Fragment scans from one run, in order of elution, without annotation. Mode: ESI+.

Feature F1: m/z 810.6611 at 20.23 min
[201.1078,3]
[227.0586,3]
[265.1791,3]
[293.2217,13]
[311.1750,18]
[339.2329,3]
[465.3127,100]
[511.2901,14]
[649.4493,18]
[793.4466,20]

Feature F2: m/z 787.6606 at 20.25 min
[287.1715,17]
[313.1970,11]
[439.3154,33]
[440.3046,52]
[441.2993,34]
[465.3282,68]
[487.2975,14]
[513.3619,15]
[625.4451,51]
[769.4583,100]

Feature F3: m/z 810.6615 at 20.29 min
[201.0878,3]
[227.1651,3]
[265.1876,2]
[293.1942,11]
[311.1672,18]
[339.2045,4]
[465.3324,100]
[511.3200,15]
[649.4368,17]
[793.5226,24]

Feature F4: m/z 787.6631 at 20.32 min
[269.1813,12]
[287.2053,23]
[439.3335,16]
[440.3299,18]
[441.3218,13]
[465.3177,100]
[487.2858,18]
[513.3376,9]
[625.4490,42]
[769.4300,75]

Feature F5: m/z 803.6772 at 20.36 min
[351.1994,80]
[453.4099,36]
[474.9069,9]
[475.4977,29]
[525.3763,11]
[533.4084,100]
[597.7729,12]
[645.7017,25]
[659.5183,94]
[786.6873,8]

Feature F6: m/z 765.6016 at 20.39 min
[313.2185,8]
[327.1287,9]
[439.3102,13]
[441.3075,11]
[442.3378,11]
[461.2252,35]
[509.2635,100]
[599.3462,7]
[621.4087,91]
[747.3409,10]

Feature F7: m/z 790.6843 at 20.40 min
[351.1091,34]
[352.2286,19]
[461.2384,26]
[462.3971,25]
[467.4569,17]
[533.3008,30]
[534.2876,62]
[645.3839,28]
[646.4683,100]
[773.5641,21]

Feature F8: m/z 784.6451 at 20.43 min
[227.1224,3]
[269.1808,2]
[293.1806,13]
[311.1872,19]
[313.1760,4]
[439.2965,100]
[463.2602,3]
[511.3062,15]
[623.4117,16]
[767.4595,22]

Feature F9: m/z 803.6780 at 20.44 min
[264.0497,7]
[351.2126,31]
[453.1750,13]
[475.4069,46]
[533.4588,100]
[547.3449,27]
[637.2917,11]
[645.3862,24]
[659.4503,62]
[785.7745,6]

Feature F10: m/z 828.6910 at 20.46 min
[264.1614,19]
[375.2249,12]
[500.3918,43]
[544.6314,13]
[571.4088,100]
[572.4930,86]
[573.4376,18]
[600.5038,24]
[810.1035,23]
[810.8384,27]

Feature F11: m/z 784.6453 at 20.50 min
[227.1039,2]
[293.1898,13]
[311.1853,20]
[313.2243,3]
[367.2357,3]
[439.3024,100]
[463.2793,5]
[511.2794,15]
[623.4199,18]
[767.4949,22]

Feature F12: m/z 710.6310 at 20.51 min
[411.2724,15]
[437.3070,77]
[439.3096,41]
[465.3261,29]
[549.4037,100]
[693.3581,12]

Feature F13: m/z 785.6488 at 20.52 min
[293.1967,13]
[311.1759,19]
[313.2328,4]
[439.2908,100]
[440.2949,17]
[463.3603,4]
[511.3100,15]
[623.4283,16]
[767.5084,19]
[768.4751,7]

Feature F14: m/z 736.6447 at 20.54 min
[263.1290,5]
[437.2975,17]
[439.3013,69]
[463.3012,84]
[465.3193,37]
[575.3871,100]
[719.3572,13]

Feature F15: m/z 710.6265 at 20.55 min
[411.2961,16]
[437.3101,64]
[439.2816,40]
[465.3505,30]
[549.3950,100]
[693.3458,14]

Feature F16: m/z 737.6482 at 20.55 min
[437.3016,18]
[439.2916,74]
[440.3141,30]
[463.3042,91]
[464.3284,41]
[465.3438,34]
[466.3674,16]
[575.4152,100]
[576.4058,71]
[719.4731,12]

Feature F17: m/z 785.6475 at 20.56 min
[293.2530,16]
[311.1661,20]
[439.2433,100]
[440.2811,35]
[511.3313,15]
[512.3523,7]
[623.4072,13]
[624.4354,9]
[767.5972,20]
[768.6355,13]

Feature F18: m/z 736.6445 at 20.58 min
[263.1792,6]
[437.3055,15]
[439.2805,62]
[463.2935,76]
[465.3190,31]
[575.4252,100]
[719.3344,10]

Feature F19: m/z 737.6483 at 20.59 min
[437.3093,14]
[439.2917,73]
[440.3193,38]
[463.2887,99]
[464.3096,53]
[465.3310,34]
[466.3494,19]
[575.4449,100]
[576.4354,76]
[719.5405,11]

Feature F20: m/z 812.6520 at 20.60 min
[313.1761,10]
[465.3237,65]
[466.3228,32]
[491.3753,45]
[513.3463,18]
[515.5114,15]
[651.5281,48]
[777.6153,12]
[794.5034,19]
[795.5444,100]

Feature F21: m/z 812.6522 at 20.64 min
[313.3307,12]
[465.3256,76]
[466.3119,34]
[491.4008,34]
[513.3828,13]
[515.4803,10]
[651.4323,34]
[777.5196,9]
[794.5647,17]
[795.5119,100]

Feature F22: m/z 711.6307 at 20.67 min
[411.2736,16]
[437.3055,55]
[438.2876,54]
[439.3870,34]
[440.3322,32]
[465.2980,19]
[466.3217,25]
[549.4041,53]
[550.3894,100]
[694.3673,17]

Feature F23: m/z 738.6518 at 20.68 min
[439.3582,42]
[440.3376,63]
[441.2958,34]
[463.2901,38]
[464.2793,88]
[465.3264,65]
[466.3337,26]
[575.4147,20]
[576.4319,100]
[577.4556,86]

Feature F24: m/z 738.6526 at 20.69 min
[439.3489,41]
[440.3402,62]
[441.3507,23]
[463.2953,39]
[464.3356,81]
[465.3384,43]
[466.3243,26]
[575.4617,23]
[576.4526,100]
[577.4484,57]

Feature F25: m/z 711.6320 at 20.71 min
[411.2624,16]
[437.2823,64]
[438.2583,62]
[439.3220,43]
[440.3206,39]
[465.3540,26]
[466.3326,24]
[549.4514,65]
[550.4281,100]
[694.4315,16]

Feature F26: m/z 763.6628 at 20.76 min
[439.2982,13]
[440.3459,17]
[441.3546,14]
[463.3130,52]
[465.3355,44]
[489.3478,13]
[601.4617,100]
[602.4861,19]
[745.4638,61]
[746.4400,14]

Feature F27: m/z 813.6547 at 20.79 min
[293.2001,11]
[311.1611,19]
[313.1964,15]
[465.3191,82]
[467.3509,100]
[491.3271,16]
[511.2665,12]
[513.3211,12]
[651.4473,31]
[795.4971,60]

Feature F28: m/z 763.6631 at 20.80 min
[439.3063,15]
[440.3323,10]
[463.2820,54]
[465.3272,46]
[489.3228,15]
[601.4478,100]
[602.4723,15]
[727.4955,10]
[745.4581,58]
[746.4636,10]

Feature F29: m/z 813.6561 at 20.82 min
[293.1715,11]
[311.1977,20]
[313.2032,10]
[465.3463,58]
[467.3399,100]
[491.3134,10]
[511.2781,11]
[513.3309,10]
[651.4366,23]
[795.5045,52]

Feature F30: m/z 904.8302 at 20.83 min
[575.3989,15]
[577.4426,69]
[603.4553,47]
[604.9116,4]
[605.4541,100]
[607.6744,4]
[631.4596,66]
[633.4619,6]
[853.6807,7]
[887.6530,25]

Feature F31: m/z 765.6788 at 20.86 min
[439.2960,13]
[461.2424,38]
[465.3065,16]
[466.3993,15]
[509.2811,100]
[602.3760,14]
[603.4256,28]
[604.3624,18]
[621.3958,88]
[748.5786,14]

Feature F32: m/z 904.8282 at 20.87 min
[575.4718,8]
[577.4403,55]
[603.4708,43]
[605.4755,100]
[607.6075,5]
[631.4827,63]
[633.6536,3]
[869.5313,4]
[887.3701,16]
[887.9183,6]

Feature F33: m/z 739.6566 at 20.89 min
[440.2887,32]
[441.3143,49]
[442.3896,33]
[464.2729,31]
[465.3039,60]
[466.3131,59]
[467.3049,27]
[576.4797,30]
[577.4716,56]
[578.4330,100]

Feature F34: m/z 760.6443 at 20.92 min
[201.0978,3]
[203.1642,5]
[259.1675,2]
[269.1879,13]
[287.1795,29]
[313.2180,4]
[439.2913,100]
[487.3076,19]
[599.3729,21]
[743.4218,30]

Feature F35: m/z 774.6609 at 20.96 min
[253.3080,10]
[269.2951,13]
[287.3121,14]
[453.3571,100]
[473.2865,7]
[487.5345,12]
[613.5187,30]
[627.7435,5]
[726.2126,8]
[757.6035,25]

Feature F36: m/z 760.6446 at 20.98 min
[201.1035,3]
[203.1248,4]
[259.2437,3]
[269.1884,15]
[287.1900,30]
[313.2074,5]
[439.2805,100]
[487.2914,19]
[599.4207,23]
[743.4244,32]

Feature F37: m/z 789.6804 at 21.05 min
[289.1603,8]
[439.3412,8]
[440.2994,7]
[465.3350,36]
[489.3147,31]
[491.3300,8]
[627.4351,54]
[753.5135,16]
[771.5008,100]
[772.5258,9]

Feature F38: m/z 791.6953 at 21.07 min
[353.2001,18]
[439.3745,8]
[461.2710,30]
[465.3919,6]
[487.3714,27]
[507.3794,6]
[509.2835,30]
[535.4260,65]
[625.4764,13]
[647.4448,100]

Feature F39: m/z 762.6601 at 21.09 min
[271.2564,5]
[289.1692,11]
[439.3457,28]
[440.2989,5]
[463.2972,37]
[465.2907,35]
[489.3243,32]
[601.4432,100]
[727.5398,13]
[745.4070,52]

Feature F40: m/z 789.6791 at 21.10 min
[289.2075,8]
[439.3232,9]
[465.3110,35]
[489.3442,32]
[491.3443,8]
[515.3499,7]
[573.4550,5]
[627.4217,57]
[753.5552,14]
[771.4636,100]

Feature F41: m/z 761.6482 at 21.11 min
[269.1469,15]
[287.1902,35]
[439.2901,100]
[440.3142,47]
[487.2931,19]
[488.3626,11]
[599.4511,20]
[600.4114,17]
[743.4033,23]
[744.4136,27]

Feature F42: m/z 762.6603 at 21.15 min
[271.2413,7]
[289.1735,13]
[439.3030,33]
[440.3210,5]
[463.3092,34]
[465.3005,34]
[489.3377,37]
[601.4190,100]
[727.5005,14]
[745.4193,54]

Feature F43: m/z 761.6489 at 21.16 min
[269.1859,16]
[287.1719,30]
[288.1393,11]
[439.2853,100]
[440.2596,54]
[487.2964,16]
[599.4223,16]
[600.4655,16]
[743.3907,24]
[744.3930,28]

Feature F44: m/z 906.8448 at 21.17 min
[577.4464,94]
[578.4901,11]
[579.4429,10]
[604.5468,9]
[605.4489,31]
[606.4747,15]
[607.4632,59]
[632.5505,9]
[633.4773,100]
[889.4586,19]

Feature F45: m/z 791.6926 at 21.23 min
[465.3900,15]
[468.3625,22]
[469.1686,21]
[487.3483,28]
[509.2452,66]
[535.3585,55]
[629.4133,25]
[647.4377,100]
[773.5927,15]
[774.5341,24]

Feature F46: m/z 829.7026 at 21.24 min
[313.3284,7]
[353.4004,4]
[499.4763,14]
[517.3963,7]
[547.4378,12]
[573.4267,100]
[575.4560,16]
[601.5487,9]
[745.5193,4]
[811.5909,23]

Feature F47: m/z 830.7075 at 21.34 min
[264.2364,100]
[280.2698,11]
[499.5976,11]
[500.3674,10]
[502.3932,78]
[573.5421,24]
[574.5001,21]
[575.5699,7]
[592.6539,6]
[812.6179,12]

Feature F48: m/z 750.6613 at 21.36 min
[263.1920,3]
[451.3180,41]
[453.3210,47]
[463.2855,48]
[465.2857,70]
[477.2952,14]
[479.3401,7]
[575.4629,15]
[589.4406,100]
[733.4172,23]

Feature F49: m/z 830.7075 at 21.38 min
[264.2020,100]
[280.3437,12]
[502.3469,85]
[548.5120,3]
[571.2955,5]
[573.4645,20]
[574.5109,29]
[575.5757,4]
[601.6068,6]
[812.7903,10]

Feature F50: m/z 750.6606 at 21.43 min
[451.3195,45]
[453.3273,49]
[463.3195,49]
[465.2944,67]
[477.3184,15]
[479.3479,7]
[575.4033,15]
[589.3953,100]
[589.9396,4]
[733.4893,21]

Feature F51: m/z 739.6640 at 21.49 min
[439.2861,54]
[440.3202,23]
[465.3556,100]
[466.3449,54]
[577.4085,77]
[578.4173,60]
[721.4339,9]
[722.3649,9]

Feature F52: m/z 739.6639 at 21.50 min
[439.3021,52]
[440.3255,16]
[465.3063,100]
[466.3181,32]
[577.4366,81]
[578.4679,41]
[721.3759,8]
[722.2778,7]

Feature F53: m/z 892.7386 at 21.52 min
[337.2363,5]
[571.4153,3]
[573.5089,2]
[593.4193,4]
[595.4183,26]
[597.4019,30]
[599.4465,22]
[601.4270,2]
[857.5518,9]
[875.5973,100]

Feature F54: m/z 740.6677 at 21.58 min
[439.3031,26]
[440.3437,50]
[441.3503,28]
[465.3443,41]
[466.3224,100]
[467.3152,68]
[577.4231,19]
[578.4721,86]
[579.4749,100]
[723.4272,14]

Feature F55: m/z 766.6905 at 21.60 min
[463.3578,9]
[464.3611,15]
[465.3665,70]
[466.3471,100]
[467.4129,12]
[468.3546,15]
[492.3552,6]
[603.4894,22]
[604.4468,91]
[748.5004,26]

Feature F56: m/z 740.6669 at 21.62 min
[439.2759,25]
[440.3228,56]
[441.3318,30]
[465.4237,41]
[466.3562,100]
[467.3391,63]
[577.4510,20]
[578.4594,79]
[579.4710,94]
[723.5020,19]

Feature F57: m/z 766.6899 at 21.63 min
[463.3692,9]
[464.3713,16]
[465.3707,67]
[466.3591,100]
[467.3740,11]
[468.3610,16]
[576.4410,7]
[603.4872,23]
[604.4539,95]
[748.4391,28]

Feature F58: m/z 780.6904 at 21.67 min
[283.2852,22]
[315.3149,10]
[339.0158,23]
[367.4054,18]
[452.4049,10]
[455.1429,13]
[502.5237,100]
[682.6857,11]
[710.7708,13]
[745.8615,11]

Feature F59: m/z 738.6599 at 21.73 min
[439.3213,49]
[464.7654,2]
[465.3176,100]
[577.4548,95]
[721.4416,11]

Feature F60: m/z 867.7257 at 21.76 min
[547.3885,8]
[548.4188,9]
[570.4526,9]
[573.4571,11]
[574.5193,13]
[599.4185,16]
[600.3744,18]
[832.5613,12]
[849.5875,29]
[850.6157,100]

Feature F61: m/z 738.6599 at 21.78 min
[439.3148,51]
[465.2933,100]
[577.4345,98]
[721.4299,11]

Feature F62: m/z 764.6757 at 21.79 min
[463.2950,20]
[465.3089,100]
[467.3286,19]
[491.3278,7]
[575.4928,5]
[603.4468,73]
[746.9459,4]
[747.5269,14]

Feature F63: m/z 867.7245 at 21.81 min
[547.4152,9]
[548.4383,12]
[570.4202,10]
[573.4534,11]
[574.3984,12]
[599.4618,15]
[600.4219,22]
[832.7214,10]
[849.6597,32]
[850.5648,100]

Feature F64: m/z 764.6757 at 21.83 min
[463.2630,22]
[465.3313,100]
[467.3408,21]
[491.3260,6]
[493.3640,3]
[575.4195,6]
[603.4467,75]
[747.4144,15]

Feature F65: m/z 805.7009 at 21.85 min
[467.4267,56]
[469.4665,37]
[475.5198,30]
[477.3806,46]
[487.4695,41]
[493.4094,63]
[495.5047,100]
[513.4171,39]
[523.4859,27]
[787.6302,28]

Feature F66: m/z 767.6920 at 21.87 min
[464.7041,14]
[465.3767,64]
[466.4027,75]
[467.3183,100]
[468.3767,41]
[491.6656,15]
[494.4976,16]
[605.5578,40]
[606.5646,50]
[750.4678,60]

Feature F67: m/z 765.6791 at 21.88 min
[463.3403,22]
[465.3259,100]
[466.3755,18]
[467.3727,21]
[491.3653,6]
[575.3498,5]
[603.4311,73]
[604.4026,20]
[747.4258,15]
[748.3582,7]

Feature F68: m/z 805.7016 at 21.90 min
[393.3867,30]
[449.3380,39]
[467.5727,35]
[469.4876,100]
[475.2880,49]
[477.4472,79]
[487.5350,43]
[493.5018,67]
[495.4299,87]
[549.3196,67]

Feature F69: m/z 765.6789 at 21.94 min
[463.3311,26]
[465.3160,100]
[466.3587,12]
[467.3738,25]
[491.3482,7]
[575.3922,6]
[603.4510,73]
[604.4627,11]
[747.4600,17]
[748.4973,4]

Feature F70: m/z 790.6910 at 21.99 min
[467.3537,64]
[468.3639,36]
[489.3288,49]
[491.3260,28]
[493.3570,42]
[575.4077,45]
[601.4105,28]
[629.4515,100]
[755.5356,28]
[773.4537,93]

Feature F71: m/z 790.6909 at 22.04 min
[467.3658,67]
[489.3081,56]
[491.3337,28]
[493.3099,40]
[517.3367,27]
[519.3668,27]
[575.4224,53]
[601.4680,32]
[629.4349,95]
[773.4559,100]

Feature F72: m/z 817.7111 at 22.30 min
[495.3910,23]
[521.3915,20]
[543.3801,22]
[545.3940,29]
[547.3849,23]
[549.3949,50]
[573.4274,23]
[575.4230,56]
[781.5810,18]
[799.5444,100]

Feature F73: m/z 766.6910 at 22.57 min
[439.2418,6]
[465.3301,100]
[466.3716,15]
[467.3457,79]
[493.3503,63]
[577.4631,51]
[604.4772,15]
[605.4424,98]
[748.4489,5]
[749.3981,19]

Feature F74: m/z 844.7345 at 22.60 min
[545.2679,7]
[547.3908,37]
[571.4172,6]
[573.4117,100]
[575.5049,17]
[576.4465,21]
[577.4426,16]
[599.4241,11]
[809.6102,9]
[827.5562,97]

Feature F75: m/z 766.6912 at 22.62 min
[439.3185,6]
[465.3002,100]
[466.3951,7]
[467.3523,76]
[493.3373,64]
[521.3683,5]
[577.4356,54]
[604.4393,6]
[605.4495,100]
[749.4506,20]

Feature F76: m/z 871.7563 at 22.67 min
[311.3688,2]
[572.3380,3]
[573.3594,14]
[574.3795,32]
[598.3569,3]
[599.4796,13]
[600.4474,27]
[602.4692,4]
[836.7392,9]
[854.5718,100]

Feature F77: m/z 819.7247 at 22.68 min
[519.3786,13]
[521.3860,32]
[545.4162,19]
[547.3811,100]
[548.2737,13]
[549.4370,6]
[573.4191,44]
[575.4185,18]
[601.4129,11]
[801.5182,44]

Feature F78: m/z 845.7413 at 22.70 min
[546.4291,6]
[547.4523,21]
[548.3913,28]
[573.4390,53]
[574.4351,86]
[576.4375,8]
[600.4088,15]
[810.5357,13]
[827.6240,15]
[828.5925,100]

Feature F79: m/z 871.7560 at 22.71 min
[572.2793,4]
[573.3732,11]
[574.3987,19]
[575.3900,3]
[576.4421,4]
[599.3742,11]
[600.4669,24]
[602.4268,2]
[836.5670,9]
[854.6043,100]

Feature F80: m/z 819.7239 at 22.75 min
[519.3401,12]
[521.3660,32]
[545.4152,21]
[547.4236,100]
[548.4238,11]
[549.4144,7]
[573.4269,43]
[575.4208,21]
[601.4661,10]
[801.5639,42]

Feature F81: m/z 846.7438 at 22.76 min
[546.3481,18]
[547.7996,48]
[548.4603,35]
[574.4866,40]
[575.0650,19]
[575.6260,54]
[590.7067,15]
[600.3614,11]
[829.5004,100]
[830.0766,68]

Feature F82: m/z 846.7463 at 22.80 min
[409.3048,23]
[417.3286,9]
[546.6191,25]
[548.4637,12]
[549.4135,9]
[573.8268,25]
[574.3376,76]
[575.4034,100]
[592.3116,17]
[829.7739,76]

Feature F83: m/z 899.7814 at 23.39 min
[576.4327,28]
[577.4769,37]
[578.4245,28]
[600.4674,11]
[602.3840,7]
[625.4501,6]
[626.4830,14]
[627.4772,7]
[643.3382,6]
[882.6088,100]

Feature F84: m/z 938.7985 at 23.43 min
[262.2741,69]
[419.5017,7]
[573.5455,3]
[610.4850,100]
[612.2310,6]
[626.7273,4]
[644.0909,4]
[647.4883,9]
[653.5009,18]
[903.9652,9]

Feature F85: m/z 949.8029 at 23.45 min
[313.3776,9]
[505.4498,9]
[531.6437,17]
[600.6210,8]
[616.8755,33]
[629.1910,13]
[652.8262,9]
[671.6444,14]
[676.4848,42]
[932.5884,100]

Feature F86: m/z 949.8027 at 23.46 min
[323.7122,7]
[576.3599,14]
[601.5512,8]
[602.5786,24]
[650.5674,6]
[652.4585,7]
[678.4601,6]
[693.4614,5]
[914.4812,8]
[932.6359,100]

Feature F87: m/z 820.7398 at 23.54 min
[521.3555,32]
[523.4440,18]
[547.3852,68]
[549.3794,100]
[575.4318,46]
[577.4576,8]
[603.4759,3]
[803.4744,13]

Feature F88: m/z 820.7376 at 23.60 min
[521.3709,31]
[523.4023,18]
[547.3713,68]
[549.4044,100]
[575.4025,48]
[577.4473,8]
[603.4658,3]
[803.0803,5]
[803.5856,13]

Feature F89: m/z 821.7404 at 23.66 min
[521.3907,30]
[523.4045,19]
[547.4292,66]
[548.4146,5]
[549.3765,100]
[550.3959,6]
[575.4420,44]
[576.4740,4]
[577.4413,9]
[803.4946,18]

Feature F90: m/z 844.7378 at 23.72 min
[523.6792,11]
[549.2827,11]
[571.3741,29]
[573.4040,22]
[575.2358,9]
[575.7431,19]
[577.4572,100]
[809.8138,14]
[827.2644,22]
[827.8204,19]

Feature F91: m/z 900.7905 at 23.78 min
[577.3849,6]
[600.4462,28]
[601.4884,35]
[602.4887,15]
[603.5071,24]
[604.5902,5]
[698.5016,3]
[865.7223,14]
[883.5397,100]
[884.1275,10]

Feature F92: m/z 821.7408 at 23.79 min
[521.3969,30]
[523.4332,21]
[547.3855,68]
[548.4937,3]
[549.3881,100]
[550.4374,4]
[575.4312,46]
[577.4416,9]
[603.4360,3]
[803.4745,14]

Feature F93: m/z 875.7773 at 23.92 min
[575.4286,15]
[576.4402,14]
[577.4158,14]
[578.3943,10]
[601.3913,12]
[602.4686,14]
[603.5015,13]
[604.4211,12]
[840.5185,8]
[858.6241,100]

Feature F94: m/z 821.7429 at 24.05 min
[521.3965,25]
[523.4449,24]
[547.4043,71]
[548.3873,15]
[549.4122,100]
[550.4165,18]
[575.4188,47]
[576.4687,10]
[577.4397,12]
[803.5203,15]

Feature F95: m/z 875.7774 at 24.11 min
[575.4890,16]
[576.4260,17]
[577.4806,18]
[578.5309,16]
[601.4253,13]
[602.4390,15]
[603.4807,12]
[604.5140,9]
[840.7020,9]
[858.5961,100]

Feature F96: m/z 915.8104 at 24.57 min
[264.3115,100]
[265.3286,18]
[585.5869,9]
[586.3127,54]
[587.5491,68]
[593.4545,3]
[604.6343,12]

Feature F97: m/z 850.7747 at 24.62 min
[549.3835,13]
[550.5135,57]
[551.4225,59]
[553.4496,12]
[575.4489,22]
[576.4281,80]
[577.4994,100]
[578.4420,53]
[579.6526,89]
[833.5052,41]

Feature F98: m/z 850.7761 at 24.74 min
[549.1120,16]
[550.3417,51]
[551.3277,33]
[552.4325,15]
[553.5032,26]
[576.3408,70]
[577.4893,100]
[578.4962,40]
[579.5007,48]
[833.3182,42]

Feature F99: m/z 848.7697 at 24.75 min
[549.3875,64]
[551.4286,15]
[575.4282,100]
[577.4566,77]
[603.4451,10]
[831.5081,15]

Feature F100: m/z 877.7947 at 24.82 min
[576.4150,29]
[577.4497,59]
[578.4725,58]
[579.4563,25]
[580.4208,23]
[602.5149,33]
[603.5314,55]
[604.5155,53]
[606.4324,20]
[860.5837,100]

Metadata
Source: Mus musculus
Acquired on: LTQ-FT Thermo Scientific
Genotype: wild type
Method: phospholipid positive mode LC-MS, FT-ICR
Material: hepatocyte lipid droplets
Treatment: fed high-fat diet
Study: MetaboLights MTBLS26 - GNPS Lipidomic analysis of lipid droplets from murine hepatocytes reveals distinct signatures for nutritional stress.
